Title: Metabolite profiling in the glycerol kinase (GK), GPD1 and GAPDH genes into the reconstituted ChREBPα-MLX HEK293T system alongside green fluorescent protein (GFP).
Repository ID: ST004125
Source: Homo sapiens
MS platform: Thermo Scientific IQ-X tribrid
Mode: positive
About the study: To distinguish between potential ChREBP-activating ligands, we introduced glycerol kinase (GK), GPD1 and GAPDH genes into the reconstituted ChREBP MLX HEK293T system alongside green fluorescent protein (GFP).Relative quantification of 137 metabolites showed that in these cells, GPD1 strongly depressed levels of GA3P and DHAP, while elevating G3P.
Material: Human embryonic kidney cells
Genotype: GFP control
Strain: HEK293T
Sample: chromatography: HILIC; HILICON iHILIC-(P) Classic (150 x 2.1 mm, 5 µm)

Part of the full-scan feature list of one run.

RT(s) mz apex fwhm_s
430 266.124 6.6e4 8
430 77.282 6.1e4 9
430 101.071 6.0e4 14
430 362.168 6.0e4 6
430 373.173 5.9e4 8
430 310.087 5.9e4 14
430 295.042 5.6e4 6
430 116.076 5.4e4 9
430 77.283 5.2e4 9
430 230.079 5.0e4 6
430 326.075 4.2e4 9
430 254.070 4.1e4 6
430 382.129 4.1e4 6
430 280.097 3.9e4 11
430 179.064 3.6e4 15
432 191.103 5.1e5 8
432 219.098 4.2e5 6
432 130.050 3.3e5 12
432 203.139 2.9e5 8
432 276.048 2.5e5 6
432 192.040 2.4e5 8
432 260.075 1.4e5 6
432 810.134 1.3e5 9
432 327.131 1.2e5 8
432 398.170 1.1e5 6
432 433.205 1.0e5 8
432 309.113 8.6e4 6
432 150.055 8.0e4 14
432 497.179 5.6e4 9
432 210.012 4.8e4 6
432 196.081 4.6e4 9
433 132.060 2.4e5 6
433 170.049 2.1e5 6
433 381.146 1.1e5 6
433 399.075 9.7e4 6
435 114.055 2.8e5 12
435 361.209 2.5e5 9
435 255.065 1.4e5 9
435 133.063 1.1e5 6
435 343.154 4.8e4 6
435 123.079 3.6e4 14
436 248.035 7.2e5 9
436 220.082 3.2e5 10
436 205.119 3.1e5 7
436 74.096 1.7e5 19
436 76.039 1.1e5 12
438 83.060 6.3e5 6
438 230.096 6.2e5 6
438 326.031 5.8e5 6
438 575.143 5.8e5 6
438 86.097 5.5e5 6
438 194.085 4.7e5 21
438 204.123 3.5e5 7
438 310.057 3.3e5 6
438 95.060 3.3e5 4
438 96.056 2.9e5 6
438 351.159 2.6e5 4
438 305.048 2.6e5 6
438 108.056 2.4e5 6
438 194.118 2.2e5 19
438 158.154 2.1e5 18
438 187.108 2.0e5 7
438 112.087 1.5e5 7
438 164.092 1.4e5 6
439 343.165 7.2e5 4
439 284.080 4.1e5 7
439 81.045 3.2e5 19
439 346.125 2.7e5 6
439 91.052 2.2e5 10
439 168.033 2.2e5 6
439 443.144 2.0e5 4
439 116.073 1.8e5 18
439 187.126 1.4e5 7
443 797.202 5.1e5 6
443 264.143 3.3e5 7
443 115.050 3.0e5 15
443 131.678 2.5e5 10
443 87.079 2.2e5 9
443 72.056 2.1e5 9
443 260.172 1.2e5 9
445 520.250 4.9e5 6
445 154.059 3.8e5 7
446 646.283 4.7e5 6
446 132.088 4.6e5 12
446 378.117 1.5e5 9
448 219.134 5.6e5 10
448 523.200 2.7e5 6
448 184.074 1.7e5 9
448 259.207 9.9e4 7
448 257.021 9.3e4 6
449 262.103 4.3e5 6
449 283.111 2.2e5 10
451 436.151 5.3e5 6
451 386.169 3.0e5 6
451 361.088 2.3e5 12
452 130.063 4.0e5 9
454 233.059 7.1e5 9
454 77.024 6.6e5 9
454 162.022 3.8e5 9
454 637.157 3.5e5 4
